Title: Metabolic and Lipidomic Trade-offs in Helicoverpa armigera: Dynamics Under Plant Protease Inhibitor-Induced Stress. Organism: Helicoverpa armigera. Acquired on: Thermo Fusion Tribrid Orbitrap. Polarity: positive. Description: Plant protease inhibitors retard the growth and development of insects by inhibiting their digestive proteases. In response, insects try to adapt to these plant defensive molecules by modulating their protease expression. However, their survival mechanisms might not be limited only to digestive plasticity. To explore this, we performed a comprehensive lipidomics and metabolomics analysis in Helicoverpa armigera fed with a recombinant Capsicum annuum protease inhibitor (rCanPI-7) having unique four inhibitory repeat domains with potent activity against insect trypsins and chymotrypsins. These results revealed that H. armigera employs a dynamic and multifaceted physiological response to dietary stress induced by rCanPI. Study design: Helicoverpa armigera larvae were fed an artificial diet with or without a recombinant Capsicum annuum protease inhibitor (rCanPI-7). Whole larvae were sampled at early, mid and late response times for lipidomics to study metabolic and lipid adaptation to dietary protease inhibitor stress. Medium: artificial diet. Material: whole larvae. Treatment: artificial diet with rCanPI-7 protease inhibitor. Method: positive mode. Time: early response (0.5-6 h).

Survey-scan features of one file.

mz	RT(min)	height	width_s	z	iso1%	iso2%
576.276	2.95	8.2e4	18	-	-	-
890.603	2.95	8.1e4	11	1	56	-
303.214	2.95	7.7e4	9	-	-	-
926.615	2.95	7.1e4	11	1	30	-
848.593	2.95	6.2e4	9	1	48	-
641.493	2.95	6.1e4	11	-	-	-
515.310	2.95	5.8e4	7	-	-	-
651.442	2.95	4.9e4	16	-	-	-
830.526	2.95	4.1e4	9	-	-	-
1013.648	2.98	1.1e6	11	1	68	-
496.320	2.98	8.4e5	13	1	25	-
586.305	2.98	7.9e5	14	1	24	8
496.316	2.98	7.3e5	14	1	29	-
765.983	2.98	2.2e5	11	2	82	-
458.345	2.98	7.9e4	18	-	-	-
948.597	2.98	6.5e4	9	-	-	-
518.821	2.98	6.3e4	11	-	-	-
1081.635	2.98	6.0e4	13	-	-	-
993.583	2.98	4.6e4	11	-	-	-
429.086	2.98	4.1e4	23	-	-	-
654.292	3.01	1.6e5	16	1	38	-
851.679	3.01	1.1e5	7	1	40	-
499.632	3.01	1.0e5	12	-	-	-
476.272	3.01	9.9e4	32	-	-	-
493.074	3.01	9.6e4	12	-	-	-
496.383	3.01	9.4e4	13	-	-	-
580.289	3.01	9.1e4	16	1	27	-
716.262	3.01	7.3e4	13	-	-	-
722.279	3.01	7.3e4	16	1	38	-
356.362	3.01	7.2e4	11	-	-	-
790.267	3.01	6.3e4	13	-	-	-
767.950	3.01	5.4e4	7	2	78	-
459.245	3.01	4.9e4	12	-	-	-
342.261	3.01	4.6e4	12	-	-	-
518.288	3.01	4.6e4	9	-	-	-
347.217	3.04	6.7e4	21	-	-	-
378.332	3.04	4.5e4	12	-	-	-
356.363	3.07	7.2e4	9	-	-	-
370.292	3.07	4.8e4	12	-	-	-
351.248	3.10	1.8e5	11	1	19	-
372.345	3.10	9.6e4	11	-	-	-
314.339	3.10	7.4e4	13	-	-	-
421.337	3.10	7.1e4	11	-	-	-
419.253	3.10	6.6e4	14	-	-	-
924.597	3.10	5.6e4	9	-	-	-
820.594	3.10	4.4e4	12	-	-	-
496.296	3.10	4.3e4	7	-	-	-
482.402	3.10	4.1e4	30	-	-	-
288.920	3.13	1.1e5	18	-	-	-
497.254	3.13	8.9e4	9	-	-	-
399.355	3.13	8.0e4	12	-	-	-
1157.624	3.13	6.4e4	7	2	82	-
902.616	3.13	5.6e4	9	-	-	-
565.241	3.13	5.4e4	7	-	-	-
331.222	3.13	4.4e4	9	-	-	-
407.285	3.16	1.1e6	14	1	25	-
399.269	3.16	2.8e5	7	-	-	-
429.267	3.16	2.3e5	11	1	20	-
852.531	3.19	1.6e5	37	1	48	-
621.329	3.19	1.5e5	20	-	-	-
840.567	3.22	7.3e5	9	1	32	-
830.549	3.22	5.7e5	39	1	47	-
846.544	3.22	5.2e5	34	1	46	-
828.533	3.22	3.8e5	52	-	-	-
680.308	3.22	2.6e5	9	-	-	-
844.528	3.22	2.5e5	11	-	-	-
677.457	3.22	2.1e5	16	-	-	-
862.538	3.22	2.0e5	20	1	62	-
1021.615	3.22	2.0e5	14	1	46	-
878.697	3.22	1.7e5	7	-	-	-
674.291	3.22	1.3e5	16	-	-	-
386.300	3.22	1.2e5	14	-	-	-
437.263	3.22	1.1e5	16	-	-	-
522.382	3.25	1.1e6	18	1	29	-
1133.665	3.25	5.7e5	7	1	63	-
791.998	3.25	4.6e5	14	2	103	-
928.630	3.25	3.9e5	14	1	55	-
839.000	3.25	3.8e5	11	2	105	-
999.634	3.25	2.7e5	14	1	60	-
1081.652	3.25	2.7e5	11	-	-	-
606.305	3.25	2.1e5	20	-	-	-
1064.668	3.25	2.0e5	9	-	-	-
202.076	3.25	1.8e5	12	-	-	-
602.293	3.25	1.6e5	7	-	-	-
356.341	3.25	1.5e5	13	-	-	-
688.517	3.25	1.4e5	21	-	-	-
1008.144	3.25	1.4e5	11	-	-	-
1044.147	3.25	1.3e5	11	-	-	-
1066.180	3.28	8.4e5	9	1	23	-
975.635	3.28	6.0e5	14	1	53	-
328.319	3.28	5.3e5	16	1	24	-
525.912	3.28	4.0e5	18	-	-	-
522.395	3.28	3.9e5	16	-	-	-
518.831	3.28	3.8e5	20	-	-	-
522.303	3.28	2.7e5	12	-	-	-
541.324	3.28	2.7e5	11	-	-	-
1052.671	3.28	2.5e5	9	2	98	-
1100.174	3.28	2.2e5	11	-	-	-
522.415	3.28	2.1e5	12	-	-	-
544.835	3.28	1.7e5	20	-	-	-
